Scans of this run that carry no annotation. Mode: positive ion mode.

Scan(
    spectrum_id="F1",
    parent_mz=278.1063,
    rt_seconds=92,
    mz_values=[141.066,144.080,150.053,166.089,177.073,185.103,186.023,231.109,233.125,260.100],
    intensity_values=[41,51,32,44,52,33,68,43,33,100]
)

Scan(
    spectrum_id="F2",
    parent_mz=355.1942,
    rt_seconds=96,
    mz_values=[140.069,164.105,179.117,209.122,210.113,211.110,252.126,337.132,353.173,355.195],
    intensity_values=[8,6,6,9,9,7,5,6,6,100]
)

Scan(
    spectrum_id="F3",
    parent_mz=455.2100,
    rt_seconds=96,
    mz_values=[116.070,134.061,148.064,173.087,195.076,223.070,224.078,237.073,294.142,322.136],
    intensity_values=[24,10,10,10,38,100,9,10,22,11]
)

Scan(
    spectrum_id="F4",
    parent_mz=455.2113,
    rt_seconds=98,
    mz_values=[120.076,195.075,206.076,223.070,224.072,239.137,247.106,322.135,339.167,438.148],
    intensity_values=[13,58,10,100,13,10,12,18,11,10]
)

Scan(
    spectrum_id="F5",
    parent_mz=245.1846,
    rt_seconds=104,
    mz_values=[144.044,162.056,170.060,180.103,184.007,197.071,198.071,214.082,215.081,218.013],
    intensity_values=[25,41,50,16,16,100,21,19,37,16]
)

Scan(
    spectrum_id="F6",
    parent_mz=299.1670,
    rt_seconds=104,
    mz_values=[110.097,122.062,154.085,171.110,182.088,226.045,253.153,281.154,297.144,299.168],
    intensity_values=[11,13,12,11,22,12,12,11,17,100]
)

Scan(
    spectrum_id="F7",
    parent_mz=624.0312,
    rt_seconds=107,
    mz_values=[331.954,393.969,415.972,455.985,475.992,477.988,540.005,558.015,622.029,624.033],
    intensity_values=[2,2,2,2,3,4,11,4,100,2]
)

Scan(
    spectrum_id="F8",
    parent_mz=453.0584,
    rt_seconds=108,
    mz_values=[116.071,162.056,195.074,223.069,245.185,246.008,264.018,282.022,294.140,450.187],
    intensity_values=[37,100,75,92,100,70,48,60,41,36]
)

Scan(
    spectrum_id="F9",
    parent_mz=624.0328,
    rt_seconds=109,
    mz_values=[393.970,415.971,455.986,475.991,477.986,540.004,541.007,558.014,622.028,624.032],
    intensity_values=[3,2,2,3,5,12,2,4,100,2]
)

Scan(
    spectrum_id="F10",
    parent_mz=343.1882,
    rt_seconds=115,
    mz_values=[168.101,182.079,183.062,184.093,198.113,200.133,224.094,295.201,341.173,343.184],
    intensity_values=[22,27,99,21,27,31,21,21,34,100]
)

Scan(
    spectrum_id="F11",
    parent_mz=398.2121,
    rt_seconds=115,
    mz_values=[120.081,134.059,194.113,223.123,237.074,238.102,239.088,270.135,396.204,398.213],
    intensity_values=[24,25,29,34,83,44,33,25,41,100]
)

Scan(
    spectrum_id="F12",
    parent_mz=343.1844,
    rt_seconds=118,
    mz_values=[116.072,155.118,164.069,178.077,182.083,183.062,208.091,224.092,341.168,343.187],
    intensity_values=[20,17,19,13,14,100,15,13,18,59]
)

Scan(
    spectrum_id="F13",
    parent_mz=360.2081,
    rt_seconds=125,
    mz_values=[129.066,136.076,163.040,168.099,197.128,199.025,215.138,217.038,298.160,358.150],
    intensity_values=[30,41,44,52,39,37,100,36,30,39]
)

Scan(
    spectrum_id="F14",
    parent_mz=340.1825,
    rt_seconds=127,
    mz_values=[122.060,146.089,163.085,164.069,177.057,180.075,180.104,200.103,223.104,239.100],
    intensity_values=[47,45,50,53,55,100,53,52,82,56]
)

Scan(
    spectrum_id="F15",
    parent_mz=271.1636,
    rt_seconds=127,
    mz_values=[98.095,108.079,126.089,136.076,144.103,151.083,154.088,170.088,186.094,271.165],
    intensity_values=[9,9,9,20,10,9,18,10,10,100]
)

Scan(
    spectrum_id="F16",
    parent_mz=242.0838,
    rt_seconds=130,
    mz_values=[121.066,149.060,170.058,176.015,177.058,197.070,198.075,214.086,215.082,225.065],
    intensity_values=[18,14,18,13,19,100,16,17,52,12]
)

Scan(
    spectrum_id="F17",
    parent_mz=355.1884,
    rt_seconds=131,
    mz_values=[136.073,163.040,179.116,183.065,183.111,190.081,192.113,296.171,353.169,353.209],
    intensity_values=[96,53,67,50,50,57,50,100,73,49]
)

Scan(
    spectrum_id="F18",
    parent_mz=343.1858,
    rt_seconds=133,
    mz_values=[101.059,116.070,138.093,152.067,183.112,277.158,295.202,341.171,341.206,343.184],
    intensity_values=[23,24,23,23,22,38,29,26,46,100]
)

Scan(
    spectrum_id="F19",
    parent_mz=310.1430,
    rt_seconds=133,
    mz_values=[100.023,120.078,146.027,147.042,167.097,175.121,178.089,292.166,308.180,310.147],
    intensity_values=[88,33,100,44,44,47,31,33,40,63]
)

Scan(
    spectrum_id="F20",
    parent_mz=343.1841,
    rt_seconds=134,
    mz_values=[164.071,184.101,186.113,198.107,199.177,277.154,323.159,341.166,341.209,343.183],
    intensity_values=[25,21,26,23,24,36,21,26,32,100]
)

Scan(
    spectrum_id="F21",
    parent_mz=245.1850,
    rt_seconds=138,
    mz_values=[130.065,131.063,132.078,132.100,170.059,197.071,198.076,215.080,230.113,243.073],
    intensity_values=[21,21,23,23,43,100,43,27,22,21]
)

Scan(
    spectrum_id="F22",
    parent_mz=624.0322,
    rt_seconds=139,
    mz_values=[393.969,415.972,455.986,475.992,477.988,540.005,541.007,558.014,622.028,624.032],
    intensity_values=[3,2,3,4,4,12,2,4,100,3]
)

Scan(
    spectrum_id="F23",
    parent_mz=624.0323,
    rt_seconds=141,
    mz_values=[393.969,415.970,455.987,475.992,477.988,540.005,541.005,558.015,622.029,624.033],
    intensity_values=[4,2,3,3,4,11,2,4,100,2]
)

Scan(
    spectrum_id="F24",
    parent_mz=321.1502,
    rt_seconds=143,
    mz_values=[136.075,145.028,164.069,177.055,203.090,204.096,221.100,304.167,319.170,321.151],
    intensity_values=[49,22,82,43,100,24,34,26,32,77]
)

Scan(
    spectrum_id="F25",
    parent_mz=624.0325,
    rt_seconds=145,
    mz_values=[393.969,413.977,455.984,475.992,477.987,540.004,541.006,558.013,622.028,624.031],
    intensity_values=[3,1,2,3,4,11,1,3,100,2]
)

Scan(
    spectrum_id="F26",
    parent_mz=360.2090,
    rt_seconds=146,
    mz_values=[138.092,156.101,163.033,183.112,184.115,201.122,229.100,255.065,283.062,344.152],
    intensity_values=[29,31,19,100,15,62,15,27,20,14]
)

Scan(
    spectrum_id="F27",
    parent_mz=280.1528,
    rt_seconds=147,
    mz_values=[117.066,134.094,148.076,149.079,180.100,181.104,189.095,234.110,235.142,280.152],
    intensity_values=[6,7,34,6,100,9,6,7,7,59]
)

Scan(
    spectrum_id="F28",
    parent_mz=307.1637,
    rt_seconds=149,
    mz_values=[141.063,148.072,161.069,164.074,194.081,205.097,207.114,275.091,305.149,307.166],
    intensity_values=[57,48,43,46,67,47,50,45,39,100]
)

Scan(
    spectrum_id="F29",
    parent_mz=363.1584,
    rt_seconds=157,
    mz_values=[152.068,156.100,198.110,215.112,249.121,255.065,263.139,317.153,361.132,363.160],
    intensity_values=[22,29,20,20,22,20,24,26,20,100]
)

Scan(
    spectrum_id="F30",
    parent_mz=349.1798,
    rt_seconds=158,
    mz_values=[149.070,150.090,156.100,223.111,231.114,233.128,249.126,315.158,331.125,349.180],
    intensity_values=[7,5,5,5,7,8,8,5,7,100]
)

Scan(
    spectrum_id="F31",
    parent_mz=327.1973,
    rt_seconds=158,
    mz_values=[101.060,116.071,164.105,180.102,192.101,207.112,208.118,210.110,309.172,325.177],
    intensity_values=[64,69,60,73,68,100,71,67,77,99]
)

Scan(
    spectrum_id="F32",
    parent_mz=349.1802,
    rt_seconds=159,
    mz_values=[149.069,156.096,208.074,231.114,234.115,249.120,262.107,331.127,347.154,349.179],
    intensity_values=[9,8,9,11,7,15,7,12,10,100]
)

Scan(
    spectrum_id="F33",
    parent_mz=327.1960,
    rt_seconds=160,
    mz_values=[120.079,136.079,164.105,181.135,192.099,202.125,207.110,210.111,291.164,325.177],
    intensity_values=[21,20,50,22,27,19,87,100,21,46]
)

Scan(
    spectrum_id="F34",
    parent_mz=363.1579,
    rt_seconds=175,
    mz_values=[116.070,120.082,136.076,146.060,219.147,220.102,220.152,221.127,303.134,363.154],
    intensity_values=[61,90,48,57,100,59,52,79,82,67]
)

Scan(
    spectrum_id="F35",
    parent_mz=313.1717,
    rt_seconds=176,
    mz_values=[101.062,175.085,175.122,193.096,211.105,211.143,221.127,293.150,311.159,313.170],
    intensity_values=[22,18,22,38,19,21,17,29,100,51]
)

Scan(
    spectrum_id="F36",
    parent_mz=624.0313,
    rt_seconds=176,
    mz_values=[393.968,413.975,455.985,475.993,477.987,540.004,541.008,558.014,622.029,624.032],
    intensity_values=[2,2,2,3,4,14,2,4,100,3]
)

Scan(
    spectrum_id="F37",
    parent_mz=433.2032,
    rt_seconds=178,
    mz_values=[140.080,160.074,164.071,178.086,204.074,205.084,275.134,290.137,431.190,433.204],
    intensity_values=[15,13,15,17,17,12,14,13,17,100]
)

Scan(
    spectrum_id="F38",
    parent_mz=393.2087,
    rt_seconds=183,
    mz_values=[110.071,120.081,136.078,179.097,183.111,278.152,291.133,348.192,391.183,393.207],
    intensity_values=[10,10,10,10,9,9,8,11,14,100]
)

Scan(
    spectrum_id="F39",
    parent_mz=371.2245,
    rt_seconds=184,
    mz_values=[162.053,163.122,178.089,196.096,214.106,225.126,252.128,272.130,369.167,369.198],
    intensity_values=[22,24,22,27,100,23,23,22,27,35]
)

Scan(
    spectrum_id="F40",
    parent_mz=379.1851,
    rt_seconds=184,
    mz_values=[120.080,233.094,243.084,251.100,261.085,261.121,279.095,279.134,377.177,379.185],
    intensity_values=[52,35,31,48,46,65,36,29,77,100]
)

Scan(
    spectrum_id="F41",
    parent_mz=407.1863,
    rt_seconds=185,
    mz_values=[110.071,136.078,177.100,196.097,307.128,346.215,349.180,361.220,405.196,407.187],
    intensity_values=[23,21,15,17,19,16,15,24,35,100]
)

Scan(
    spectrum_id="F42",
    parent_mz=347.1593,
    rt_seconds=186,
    mz_values=[120.080,123.047,159.033,165.053,174.112,180.105,182.080,187.143,249.122,347.159],
    intensity_values=[67,45,48,75,94,62,53,72,100,62]
)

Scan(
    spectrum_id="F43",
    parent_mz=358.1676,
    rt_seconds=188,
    mz_values=[135.079,153.090,156.078,164.070,206.084,214.105,312.159,340.156,356.186,358.166],
    intensity_values=[8,16,8,12,8,16,12,34,8,100]
)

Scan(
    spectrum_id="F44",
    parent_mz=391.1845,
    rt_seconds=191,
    mz_values=[136.076,173.071,227.119,245.127,273.122,274.127,291.133,389.167,389.198,391.185],
    intensity_values=[4,8,3,8,47,10,13,3,4,100]
)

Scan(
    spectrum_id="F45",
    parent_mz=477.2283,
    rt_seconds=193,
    mz_values=[156.102,170.115,181.095,182.080,251.123,374.159,474.228,475.182,475.219,477.229],
    intensity_values=[4,5,4,4,10,4,5,4,5,100]
)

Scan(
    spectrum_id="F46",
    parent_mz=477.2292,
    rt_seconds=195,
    mz_values=[116.073,120.080,146.098,152.068,188.071,226.128,240.137,243.134,475.217,477.229],
    intensity_values=[13,14,10,10,11,10,10,12,16,100]
)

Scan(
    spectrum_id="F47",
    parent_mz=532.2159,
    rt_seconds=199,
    mz_values=[265.085,275.091,297.113,325.104,342.110,357.130,473.142,474.145,475.145,532.213],
    intensity_values=[8,10,5,6,6,5,100,26,5,7]
)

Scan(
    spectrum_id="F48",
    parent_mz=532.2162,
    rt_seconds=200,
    mz_values=[231.061,249.118,265.081,275.088,276.097,325.109,342.110,473.142,474.147,532.217],
    intensity_values=[11,8,12,10,8,11,9,100,33,10]
)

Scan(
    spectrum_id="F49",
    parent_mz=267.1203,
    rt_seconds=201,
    mz_values=[107.088,136.074,146.096,149.060,164.068,165.103,170.096,202.087,224.127,267.117],
    intensity_values=[19,19,17,24,24,19,17,30,20,100]
)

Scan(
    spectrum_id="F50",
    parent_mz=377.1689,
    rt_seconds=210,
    mz_values=[120.082,177.067,180.103,233.164,235.107,235.146,259.105,277.117,278.119,377.170],
    intensity_values=[8,15,9,29,9,17,13,100,16,38]
)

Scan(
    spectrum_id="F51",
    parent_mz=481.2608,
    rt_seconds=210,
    mz_values=[130.088,164.074,173.092,175.119,179.109,238.092,313.144,465.187,479.211,481.261],
    intensity_values=[3,2,3,6,3,3,3,3,5,100]
)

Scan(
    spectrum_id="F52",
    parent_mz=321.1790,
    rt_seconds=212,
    mz_values=[161.107,180.102,215.117,222.148,223.144,243.148,248.151,285.156,303.168,321.178],
    intensity_values=[54,65,36,35,40,70,45,36,100,65]
)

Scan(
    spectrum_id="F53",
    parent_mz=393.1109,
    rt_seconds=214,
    mz_values=[124.076,136.077,184.042,185.045,245.125,273.123,274.125,291.130,391.185,393.110],
    intensity_values=[11,17,100,10,10,12,11,14,40,16]
)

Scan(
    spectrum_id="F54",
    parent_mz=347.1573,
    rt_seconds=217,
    mz_values=[136.075,166.086,173.063,195.089,204.062,249.122,267.065,286.084,328.165,347.157],
    intensity_values=[21,24,27,24,31,24,35,22,21,100]
)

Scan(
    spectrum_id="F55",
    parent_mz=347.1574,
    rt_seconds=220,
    mz_values=[204.063,205.067,222.072,247.143,249.050,267.064,309.074,329.145,345.140,347.155],
    intensity_values=[75,15,38,26,24,25,13,16,18,100]
)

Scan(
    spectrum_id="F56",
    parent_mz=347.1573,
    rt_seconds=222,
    mz_values=[148.075,154.122,204.063,222.073,247.141,267.066,329.154,345.151,345.186,347.158],
    intensity_values=[17,11,43,24,29,17,11,19,12,100]
)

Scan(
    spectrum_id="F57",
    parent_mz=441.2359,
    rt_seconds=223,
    mz_values=[126.090,180.102,239.106,243.123,244.132,298.142,306.178,316.154,317.157,318.159],
    intensity_values=[5,6,5,26,11,6,5,100,22,7]
)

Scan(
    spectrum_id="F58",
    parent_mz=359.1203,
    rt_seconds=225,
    mz_values=[131.049,212.108,214.052,256.096,283.108,284.092,326.100,343.129,357.194,359.117],
    intensity_values=[42,39,43,100,39,59,56,41,40,90]
)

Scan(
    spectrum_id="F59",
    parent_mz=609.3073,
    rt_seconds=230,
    mz_values=[180.104,182.082,197.134,287.055,292.093,293.098,303.171,377.173,607.274,609.306],
    intensity_values=[13,16,8,58,11,7,8,9,8,100]
)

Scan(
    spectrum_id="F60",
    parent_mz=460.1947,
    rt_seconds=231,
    mz_values=[137.060,180.101,206.081,224.093,280.153,292.115,306.132,324.141,415.293,460.194],
    intensity_values=[21,27,27,22,17,22,55,32,26,100]
)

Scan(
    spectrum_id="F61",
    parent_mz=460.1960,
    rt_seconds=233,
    mz_values=[110.071,133.066,152.071,180.102,292.116,306.130,307.134,360.142,415.293,460.193],
    intensity_values=[21,19,25,25,30,62,21,23,21,100]
)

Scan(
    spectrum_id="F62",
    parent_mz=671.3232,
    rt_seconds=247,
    mz_values=[164.071,182.081,183.084,204.062,344.159,347.157,348.160,349.163,361.173,669.291],
    intensity_values=[5,13,2,4,1,100,17,4,1,1]
)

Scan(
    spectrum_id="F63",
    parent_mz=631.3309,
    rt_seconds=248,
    mz_values=[126.092,164.070,182.081,183.083,289.154,291.169,306.135,307.164,309.178,347.159],
    intensity_values=[11,87,100,12,27,12,12,35,15,11]
)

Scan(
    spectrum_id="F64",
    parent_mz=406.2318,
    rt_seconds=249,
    mz_values=[108.080,120.080,168.102,194.106,245.127,263.138,280.143,281.149,282.153,406.233],
    intensity_values=[13,8,31,19,24,80,7,55,7,100]
)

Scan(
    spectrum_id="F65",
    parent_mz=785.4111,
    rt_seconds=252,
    mz_values=[133.089,180.105,182.081,196.097,287.149,321.178,450.222,462.209,578.228,785.412],
    intensity_values=[2,1,2,1,1,1,2,1,1,100]
)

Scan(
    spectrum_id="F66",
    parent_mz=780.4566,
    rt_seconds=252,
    mz_values=[111.043,129.053,133.086,155.070,177.112,182.081,243.123,763.427,764.419,780.456],
    intensity_values=[19,18,100,40,64,19,23,72,20,43]
)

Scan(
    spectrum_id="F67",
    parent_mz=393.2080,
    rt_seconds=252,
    mz_values=[136.075,163.122,164.073,168.101,194.103,221.130,249.122,267.131,271.112,393.209],
    intensity_values=[40,52,62,65,75,41,61,100,35,46]
)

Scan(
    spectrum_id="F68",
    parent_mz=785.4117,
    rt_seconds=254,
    mz_values=[164.072,180.102,182.081,307.172,319.164,325.154,387.026,443.149,451.201,785.413],
    intensity_values=[3,2,6,3,3,2,3,2,3,100]
)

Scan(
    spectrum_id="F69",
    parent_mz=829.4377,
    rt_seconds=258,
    mz_values=[177.113,182.081,211.093,355.144,501.233,545.186,567.201,825.467,826.316,829.439],
    intensity_values=[2,2,2,2,2,2,2,2,2,100]
)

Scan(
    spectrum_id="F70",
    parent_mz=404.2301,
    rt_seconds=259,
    mz_values=[133.063,164.073,168.101,177.109,180.100,219.066,249.113,263.139,286.138,402.190],
    intensity_values=[60,50,79,90,100,57,48,66,68,80]
)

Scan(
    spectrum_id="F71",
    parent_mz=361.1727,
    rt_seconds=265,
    mz_values=[148.071,163.042,164.072,180.103,204.062,205.069,220.025,273.125,359.220,361.172],
    intensity_values=[13,11,10,10,100,14,11,8,11,87]
)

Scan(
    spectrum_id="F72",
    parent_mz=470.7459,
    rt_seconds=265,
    mz_values=[162.127,178.096,180.102,196.109,432.345,433.346,453.235,461.740,462.243,470.745],
    intensity_values=[31,17,34,24,59,24,23,74,38,100]
)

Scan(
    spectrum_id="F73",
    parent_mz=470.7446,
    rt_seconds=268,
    mz_values=[162.127,180.102,182.081,210.109,331.126,432.343,461.739,462.242,469.194,470.747],
    intensity_values=[33,45,21,31,24,38,59,25,21,100]
)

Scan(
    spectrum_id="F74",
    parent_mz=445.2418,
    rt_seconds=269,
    mz_values=[123.059,126.091,138.090,141.066,142.068,180.102,181.105,251.136,297.144,317.149],
    intensity_values=[2,4,3,48,3,100,11,2,3,4]
)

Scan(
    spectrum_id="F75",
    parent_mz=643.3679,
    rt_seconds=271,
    mz_values=[138.092,166.087,168.102,180.102,181.105,182.081,245.164,305.186,306.189,307.191],
    intensity_values=[5,16,5,49,5,2,11,100,15,2]
)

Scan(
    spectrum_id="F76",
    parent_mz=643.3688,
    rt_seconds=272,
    mz_values=[138.092,166.086,167.090,168.102,180.102,181.105,245.164,287.174,305.186,306.188],
    intensity_values=[6,20,2,5,50,5,12,2,100,16]
)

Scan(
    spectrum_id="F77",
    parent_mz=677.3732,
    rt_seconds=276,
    mz_values=[136.077,164.071,166.088,180.102,182.081,183.084,305.185,307.164,337.173,361.174],
    intensity_values=[8,36,10,14,100,13,19,6,6,11]
)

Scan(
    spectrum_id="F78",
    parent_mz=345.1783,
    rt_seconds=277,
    mz_values=[164.072,179.117,180.103,184.043,189.053,190.083,206.077,267.098,327.166,345.178],
    intensity_values=[16,15,26,18,13,17,14,11,100,25]
)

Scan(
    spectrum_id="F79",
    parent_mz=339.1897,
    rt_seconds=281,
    mz_values=[124.077,126.091,136.076,137.078,138.091,152.068,164.071,165.073,182.081,183.086],
    intensity_values=[3,4,47,4,3,3,100,8,24,3]
)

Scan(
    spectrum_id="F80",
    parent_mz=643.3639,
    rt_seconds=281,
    mz_values=[164.071,166.086,180.102,182.080,305.185,306.188,468.247,484.243,609.326,610.335],
    intensity_values=[21,23,71,37,100,26,19,19,33,16]
)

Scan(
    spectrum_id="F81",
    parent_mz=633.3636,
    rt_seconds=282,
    mz_values=[133.087,180.102,289.154,305.183,307.162,343.164,344.170,391.183,479.180,510.218],
    intensity_values=[7,13,7,12,5,100,26,8,5,7]
)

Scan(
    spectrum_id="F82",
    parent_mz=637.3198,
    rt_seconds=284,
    mz_values=[343.166,344.174,345.176,346.178,468.248,469.257,470.260,512.239,513.240,637.324],
    intensity_values=[48,100,28,3,3,24,8,17,5,46]
)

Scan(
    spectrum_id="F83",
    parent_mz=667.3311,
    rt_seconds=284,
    mz_values=[180.100,373.175,466.232,467.236,468.245,499.265,510.221,622.029,635.306,636.308],
    intensity_values=[18,20,100,97,31,31,26,16,54,30]
)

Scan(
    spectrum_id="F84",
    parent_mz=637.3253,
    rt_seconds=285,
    mz_values=[271.144,343.166,344.175,345.177,346.179,469.257,470.260,512.239,513.241,637.324],
    intensity_values=[4,64,100,37,4,30,9,20,6,43]
)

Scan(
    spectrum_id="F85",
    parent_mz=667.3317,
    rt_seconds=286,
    mz_values=[180.102,343.163,373.174,438.199,466.233,467.238,468.245,622.033,635.306,636.308],
    intensity_values=[12,12,13,16,93,100,28,10,60,24]
)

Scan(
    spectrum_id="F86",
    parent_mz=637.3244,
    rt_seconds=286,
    mz_values=[343.166,344.174,345.176,346.179,468.249,469.257,470.260,512.238,513.242,637.323],
    intensity_values=[40,100,21,3,3,18,5,12,4,42]
)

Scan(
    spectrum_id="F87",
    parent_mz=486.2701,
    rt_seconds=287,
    mz_values=[180.102,182.091,196.107,343.174,344.177,345.143,361.187,362.190,363.191,486.270],
    intensity_values=[3,3,2,8,2,5,100,19,3,27]
)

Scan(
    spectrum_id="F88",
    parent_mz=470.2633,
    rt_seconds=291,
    mz_values=[110.071,126.093,156.075,166.086,180.102,182.091,344.171,345.179,346.183,470.263],
    intensity_values=[6,5,9,16,10,12,14,100,19,38]
)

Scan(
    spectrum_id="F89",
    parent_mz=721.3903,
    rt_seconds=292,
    mz_values=[133.087,180.101,321.179,468.242,481.256,593.331,718.378,718.886,719.382,721.390],
    intensity_values=[16,16,10,16,10,14,17,16,15,100]
)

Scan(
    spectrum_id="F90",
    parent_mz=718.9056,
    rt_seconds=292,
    mz_values=[133.087,180.103,275.177,321.178,393.215,399.187,435.267,437.229,481.262,593.321],
    intensity_values=[48,100,48,45,63,41,61,41,61,64]
)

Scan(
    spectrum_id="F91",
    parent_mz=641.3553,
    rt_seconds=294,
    mz_values=[150.092,168.103,178.087,196.097,275.175,293.186,303.170,304.173,321.181,322.184],
    intensity_values=[17,50,24,27,32,19,58,11,100,19]
)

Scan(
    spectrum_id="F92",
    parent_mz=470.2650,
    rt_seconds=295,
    mz_values=[126.092,166.086,180.102,272.150,285.159,344.172,345.181,346.184,347.186,470.264],
    intensity_values=[4,7,5,3,5,5,100,20,3,54]
)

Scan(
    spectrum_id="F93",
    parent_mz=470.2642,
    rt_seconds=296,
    mz_values=[126.092,166.086,180.101,285.159,303.169,344.171,345.180,346.183,347.183,470.264],
    intensity_values=[5,9,7,5,3,8,100,23,4,52]
)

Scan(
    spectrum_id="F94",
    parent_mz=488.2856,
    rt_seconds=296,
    mz_values=[110.072,168.102,178.097,179.101,180.102,184.108,196.108,197.111,345.143,488.285],
    intensity_values=[4,2,24,3,5,6,100,9,7,18]
)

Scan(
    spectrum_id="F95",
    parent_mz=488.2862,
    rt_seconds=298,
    mz_values=[110.072,168.102,178.097,180.102,184.107,196.108,197.111,345.143,474.355,488.286],
    intensity_values=[6,3,30,7,7,100,12,9,4,19]
)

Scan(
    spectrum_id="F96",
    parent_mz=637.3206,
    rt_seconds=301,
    mz_values=[343.129,343.163,344.172,345.176,484.243,498.257,510.222,511.225,635.307,637.321],
    intensity_values=[27,21,59,15,41,16,100,31,37,30]
)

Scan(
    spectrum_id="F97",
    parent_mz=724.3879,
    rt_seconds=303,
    mz_values=[307.127,345.179,373.173,470.263,474.222,475.225,599.306,600.308,601.312,724.390],
    intensity_values=[2,3,3,3,28,8,60,22,6,100]
)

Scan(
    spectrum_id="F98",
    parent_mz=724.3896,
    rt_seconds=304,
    mz_values=[180.101,303.169,373.171,420.227,474.222,475.224,599.305,600.310,601.309,724.390],
    intensity_values=[3,3,2,2,27,7,64,18,6,100]
)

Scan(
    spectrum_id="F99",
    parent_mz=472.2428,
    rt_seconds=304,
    mz_values=[124.076,168.065,180.102,181.105,303.170,304.173,345.180,347.159,348.162,470.264],
    intensity_values=[3,6,100,10,20,4,3,19,4,2]
)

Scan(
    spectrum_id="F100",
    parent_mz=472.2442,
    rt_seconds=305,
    mz_values=[124.076,168.065,180.102,181.105,303.170,304.172,345.179,347.159,348.162,470.262],
    intensity_values=[5,7,100,11,19,4,4,18,4,2]
)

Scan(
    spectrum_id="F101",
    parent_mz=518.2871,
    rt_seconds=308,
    mz_values=[166.086,180.101,303.168,357.179,375.190,376.195,398.341,500.273,501.275,518.287],
    intensity_values=[27,29,16,21,75,17,34,100,33,35]
)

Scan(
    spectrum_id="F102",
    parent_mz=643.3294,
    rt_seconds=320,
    mz_values=[180.102,257.188,303.175,393.164,467.231,483.223,484.242,485.250,502.253,591.318],
    intensity_values=[77,53,45,46,37,43,100,45,57,56]
)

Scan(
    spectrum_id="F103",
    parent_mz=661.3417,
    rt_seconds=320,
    mz_values=[180.102,181.133,226.104,303.168,319.165,331.162,335.160,353.169,411.174,518.248],
    intensity_values=[100,50,39,41,37,37,68,67,72,36]
)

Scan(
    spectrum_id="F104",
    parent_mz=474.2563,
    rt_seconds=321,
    mz_values=[108.082,126.090,168.101,180.102,181.051,181.105,275.177,293.184,303.173,347.157],
    intensity_values=[7,5,27,100,5,12,4,11,5,5]
)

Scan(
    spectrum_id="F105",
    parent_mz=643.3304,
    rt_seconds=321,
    mz_values=[180.103,303.169,359.158,377.173,466.231,484.244,485.243,502.251,591.317,609.320],
    intensity_values=[82,38,34,42,62,100,39,44,32,39]
)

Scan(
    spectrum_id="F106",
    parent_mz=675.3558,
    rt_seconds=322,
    mz_values=[180.103,228.088,273.158,291.167,303.166,324.106,342.117,416.216,500.234,518.247],
    intensity_values=[43,32,52,32,30,47,30,37,62,100]
)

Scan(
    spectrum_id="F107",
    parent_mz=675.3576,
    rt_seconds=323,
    mz_values=[180.103,228.088,236.089,273.158,324.106,338.119,500.237,516.229,518.248,534.245],
    intensity_values=[43,37,35,35,100,37,45,34,95,37]
)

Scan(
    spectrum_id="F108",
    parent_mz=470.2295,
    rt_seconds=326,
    mz_values=[168.104,180.102,303.172,327.135,345.143,346.147,347.154,461.739,462.247,468.236],
    intensity_values=[8,55,8,6,100,34,14,7,7,8]
)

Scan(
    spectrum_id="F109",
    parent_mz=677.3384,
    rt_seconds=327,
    mz_values=[126.092,180.104,228.089,324.109,325.109,431.180,500.238,516.234,518.246,519.249],
    intensity_values=[46,31,31,100,41,28,38,28,65,26]
)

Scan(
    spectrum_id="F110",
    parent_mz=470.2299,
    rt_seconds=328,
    mz_values=[133.065,166.083,168.101,180.102,287.138,303.172,345.144,346.146,347.157,461.739],
    intensity_values=[4,4,5,40,7,5,100,21,8,6]
)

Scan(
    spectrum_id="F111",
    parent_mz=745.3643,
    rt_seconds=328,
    mz_values=[126.092,180.103,301.154,343.167,344.172,468.249,469.255,593.330,594.339,620.277],
    intensity_values=[22,30,23,45,45,100,40,79,26,19]
)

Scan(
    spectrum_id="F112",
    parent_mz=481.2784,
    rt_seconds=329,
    mz_values=[159.116,171.116,173.096,173.132,180.100,325.182,367.225,391.222,427.243,463.265],
    intensity_values=[46,67,54,62,49,60,53,47,70,100]
)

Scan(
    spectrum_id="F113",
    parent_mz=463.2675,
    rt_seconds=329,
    mz_values=[152.057,166.083,175.086,180.101,181.105,271.206,293.110,301.179,432.215,461.238],
    intensity_values=[38,36,23,100,26,31,39,26,31,30]
)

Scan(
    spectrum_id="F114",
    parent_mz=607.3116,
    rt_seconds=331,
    mz_values=[180.102,181.106,301.152,302.158,303.169,315.133,317.148,318.151,482.226,484.248],
    intensity_values=[86,9,19,9,44,40,100,21,12,10]
)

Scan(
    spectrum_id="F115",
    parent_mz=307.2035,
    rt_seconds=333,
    mz_values=[108.081,109.089,122.098,123.101,126.092,136.112,164.107,182.118,183.121,247.180],
    intensity_values=[3,2,67,5,5,4,12,100,7,14]
)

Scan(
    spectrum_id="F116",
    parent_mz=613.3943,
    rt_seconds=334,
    mz_values=[122.097,164.107,180.102,182.118,183.120,247.180,289.191,307.201,308.204,611.340],
    intensity_values=[6,7,9,100,11,24,5,83,15,10]
)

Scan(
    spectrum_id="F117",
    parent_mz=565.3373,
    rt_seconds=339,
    mz_values=[180.102,299.176,315.167,394.213,422.242,423.249,424.261,425.259,547.325,563.352],
    intensity_values=[20,16,34,15,100,61,29,17,39,43]
)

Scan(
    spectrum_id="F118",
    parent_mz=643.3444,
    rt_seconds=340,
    mz_values=[180.101,210.112,211.115,303.168,319.164,320.169,335.196,336.198,433.197,500.235],
    intensity_values=[11,100,13,18,25,5,89,17,6,5]
)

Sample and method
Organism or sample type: Homo sapiens
Acquired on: maXis
Material: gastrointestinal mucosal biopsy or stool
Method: aqueous extract, maXis
Data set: Human dataset
Repository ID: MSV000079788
